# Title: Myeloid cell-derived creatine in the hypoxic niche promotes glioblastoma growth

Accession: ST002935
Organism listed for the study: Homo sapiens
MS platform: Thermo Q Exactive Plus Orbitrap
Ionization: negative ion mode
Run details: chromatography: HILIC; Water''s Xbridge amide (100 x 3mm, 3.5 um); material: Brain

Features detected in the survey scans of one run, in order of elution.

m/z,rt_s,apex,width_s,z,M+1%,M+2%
189.0169,288,2.0e5,29,-,-,-
269.2485,288,1.3e5,55,-,-,-
102.0196,288,1.2e5,24,-,-,-
101.0607,288,1.0e5,20,-,-,-
148.9991,288,9.3e4,22,-,-,-
157.0506,288,9.1e4,18,-,-,-
120.0382,290,1.1e6,214,-,-,-
131.0712,290,7.0e5,63,-,-,-
102.0559,290,3.9e5,214,-,-,-
89.0218,290,2.0e5,31,-,-,-
155.8741,290,1.7e5,27,-,-,-
156.0050,290,1.7e5,174,-,-,-
227.1287,290,1.1e5,31,-,-,-
138.0673,290,1.1e5,25,-,-,-
121.0489,290,1.1e5,26,-,-,-
135.0200,290,1.0e5,24,-,-,-
121.0252,292,1.3e6,41,-,-,-
101.0243,292,5.3e5,51,-,-,-
221.0045,292,1.7e5,35,-,-,-
232.0283,292,1.5e5,47,-,-,-
277.0178,292,1.3e5,49,-,-,-
176.0564,292,1.1e5,20,-,-,-
114.0560,294,2.6e6,28,1,8,-
100.0038,294,3.0e5,8,-,-,-
301.1043,294,1.9e5,43,-,-,-
116.9724,294,1.4e5,71,-,-,-
120.8899,294,1.2e5,10,-,-,-
196.0018,294,1.1e5,16,-,-,-
89.0470,294,9.7e4,33,-,-,-
85.0295,296,4.0e5,33,-,-,-
183.0774,296,1.5e5,55,-,-,-
219.1752,296,1.4e5,22,-,-,-
275.1028,296,1.3e5,16,-,-,-
147.9465,296,1.1e5,18,-,-,-
103.0400,298,2.9e5,41,-,-,-
174.0406,298,1.9e5,53,-,-,-
294.0579,298,1.6e5,43,-,-,-
145.0367,298,1.5e5,33,-,-,-
121.0175,298,9.8e4,35,-,-,-
91.0299,298,9.6e4,45,-,-,-
306.2522,298,8.8e4,16,-,-,-
137.9962,298,8.6e4,14,-,-,-
77.0396,300,5.8e5,29,-,-,-
173.1182,300,4.2e5,57,-,-,-
257.0779,300,3.3e5,49,-,-,-
212.8347,300,2.1e5,57,-,-,-
149.9970,300,1.5e5,12,-,-,-
245.0243,300,1.3e5,20,-,-,-
136.8917,300,1.2e5,18,-,-,-
114.9362,302,1.3e6,124,-,-,-
78.9188,302,1.3e6,6,-,-,-
194.0128,302,1.1e6,45,-,-,-
116.9344,302,6.3e5,137,-,-,-
127.0035,302,6.2e5,61,-,-,-
210.0174,302,4.2e5,59,-,-,-
158.9117,302,3.8e5,135,-,-,-
200.0048,302,2.7e5,43,-,-,-
108.9018,302,2.7e5,59,-,-,-
149.9865,302,2.2e5,39,-,-,-
325.1844,302,2.0e5,67,-,-,-
311.1687,302,1.8e5,41,-,-,-
171.1390,302,1.2e5,18,-,-,-
116.0254,302,9.8e4,16,-,-,-
112.9855,304,3.0e6,18,-,-,-
135.9709,304,1.2e6,159,-,-,-
111.0151,304,6.5e5,16,-,-,-
100.0039,304,4.6e5,33,-,-,-
145.0141,304,4.0e5,86,-,-,-
416.0222,304,3.9e5,73,-,-,-
125.0718,304,2.4e5,35,-,-,-
68.0141,304,2.1e5,47,-,-,-
212.0144,304,2.0e5,49,-,-,-
82.0298,304,1.2e5,43,-,-,-
307.2640,304,9.8e4,12,-,-,-
242.9507,306,3.5e5,20,-,-,-
193.0229,306,3.4e5,29,-,-,-
228.0095,306,1.7e5,47,-,-,-
102.2025,306,1.3e5,29,-,-,-
132.9541,306,1.2e5,29,-,-,-
337.2023,306,1.1e5,37,-,-,-
187.1338,306,8.8e4,12,-,-,-
73.0294,308,8.0e5,116,-,-,-
271.0125,308,4.3e5,24,-,-,-
337.0042,308,2.7e5,24,-,-,-
126.9050,308,2.4e5,33,-,-,-
211.9563,308,2.1e5,26,-,-,-
213.9544,308,2.0e5,12,-,-,-
231.0442,308,1.8e5,35,-,-,-
78.9188,310,3.3e6,14,-,-,-
111.0230,310,1.3e6,16,-,-,-
192.9439,310,6.0e5,20,-,-,-
261.0029,310,4.5e5,24,-,-,-
169.8495,310,4.2e5,24,-,-,-
184.9525,310,4.1e5,31,-,-,-
244.9488,310,3.4e5,20,-,-,-
167.8515,310,3.3e5,24,-,-,-
248.9731,310,2.7e5,123,-,-,-
111.0278,310,2.3e5,12,-,-,-
252.8840,310,2.1e5,12,-,-,-
180.8130,310,1.9e5,16,-,-,-
207.0509,310,1.2e5,53,-,-,-
253.9671,310,1.2e5,16,-,-,-
107.0250,310,9.3e4,20,-,-,-
169.8769,310,9.2e4,29,-,-,-
208.9969,311,6.9e5,35,-,-,-
190.9460,311,5.4e5,18,-,-,-
191.0561,311,4.7e5,41,-,-,-
170.0039,311,4.5e5,29,-,-,-
246.9645,311,4.5e5,22,-,-,-
190.0621,311,3.4e5,24,-,-,-
321.0092,311,2.7e5,24,-,-,-
194.9812,311,2.7e5,29,-,-,-
174.0559,311,1.8e5,45,-,-,-
186.9496,311,1.6e5,29,-,-,-
171.8476,311,1.5e5,20,-,-,-
254.8818,311,1.5e5,18,-,-,-
185.0818,311,1.1e5,24,-,-,-
114.0559,313,2.6e6,14,-,-,-
111.0251,313,4.9e5,24,-,-,-
244.9664,313,4.7e5,16,-,-,-
178.8152,313,3.8e5,26,-,-,-
243.0275,313,3.7e5,45,-,-,-
279.0566,313,3.0e5,47,-,-,-
176.8172,313,2.8e5,26,-,-,-
339.0024,313,2.7e5,22,-,-,-
111.0089,313,2.0e5,12,-,-,-
330.2370,313,1.9e5,47,-,-,-
150.0326,313,1.3e5,33,-,-,-
228.9539,313,1.3e5,18,-,-,-
245.0295,313,1.3e5,16,-,-,-
222.0440,313,1.2e5,16,-,-,-
285.0560,313,1.2e5,29,-,-,-
230.9694,313,1.1e5,20,-,-,-
296.0553,313,1.0e5,16,-,-,-
146.9966,315,2.8e6,20,1,6,35
112.0169,315,1.3e6,29,-,-,-
111.0239,315,1.1e6,29,-,-,-
110.9877,315,5.1e5,22,-,-,-
72.9930,315,3.9e5,37,-,-,-
111.0263,315,3.3e5,24,-,-,-
110.0247,315,1.6e5,90,-,-,-
182.0457,315,1.4e5,22,-,-,-
163.0611,315,1.2e5,20,-,-,-
266.0786,315,1.1e5,69,-,-,-
213.0533,315,9.0e4,10,-,-,-
123.9020,317,3.0e6,131,-,-,-
168.0068,317,1.1e6,31,-,-,-
127.8973,317,6.1e5,151,-,-,-
185.0036,317,5.5e5,33,-,-,-
323.0074,317,2.3e5,28,-,-,-
202.0273,317,2.1e5,33,-,-,-
177.0767,317,1.7e5,29,-,-,-
160.0615,317,1.7e5,27,-,-,-
214.1448,317,1.6e5,61,-,-,-
110.8990,317,1.6e5,16,-,-,-
219.0857,317,1.5e5,51,-,-,-
241.0837,317,1.5e5,79,-,-,-
192.0070,317,9.3e4,18,-,-,-
116.0254,317,9.3e4,37,-,-,-
112.9991,319,1.1e6,22,-,-,-
283.0589,319,3.2e5,29,-,-,-
157.0505,319,2.8e5,69,-,-,-
156.0302,319,1.4e5,79,-,-,-
218.0126,319,1.0e5,35,-,-,-
110.9888,321,4.7e5,24,-,-,-
172.0073,321,4.0e5,26,-,-,-
128.0175,321,3.3e5,41,-,-,-
110.8981,321,3.3e5,51,-,-,-
538.3508,321,2.5e5,8,-,-,-
157.0869,321,2.4e5,65,-,-,-
293.1780,321,1.4e5,69,-,-,-
180.0414,321,1.4e5,16,-,-,-
204.0175,321,1.3e5,39,-,-,-
284.0329,321,1.3e5,14,-,-,-
138.0560,321,1.0e5,26,-,-,-
217.0115,321,9.4e4,69,-,-,-
325.2388,321,9.1e4,33,-,-,-
112.9855,323,2.6e6,12,-,-,-
146.9966,323,2.5e6,10,-,-,-
183.0065,323,1.5e6,51,1,8,-
277.0596,323,1.0e6,53,1,11,-
140.0352,323,4.8e5,31,-,-,-
147.0298,323,3.7e5,26,-,-,-
111.0105,323,2.1e5,22,-,-,-
156.9979,323,1.8e5,51,-,-,-
111.0335,323,1.8e5,24,-,-,-
246.0981,323,1.4e5,33,-,-,-
121.0133,323,1.1e5,22,-,-,-
240.0456,323,1.0e5,35,-,-,-
118.9307,323,9.7e4,27,-,-,-
196.0615,323,9.0e4,39,-,-,-
391.2129,323,7.1e4,22,-,-,-
122.9757,325,3.3e6,16,-,-,-
166.0509,325,1.6e6,26,1,10,-
626.3484,325,1.6e6,12,1,44,-
125.9001,325,1.1e6,102,-,-,-
115.0149,325,3.7e5,27,-,-,-
462.2987,325,2.7e5,10,-,-,-
216.0777,325,1.8e5,59,-,-,-
243.0986,325,1.7e5,18,-,-,-
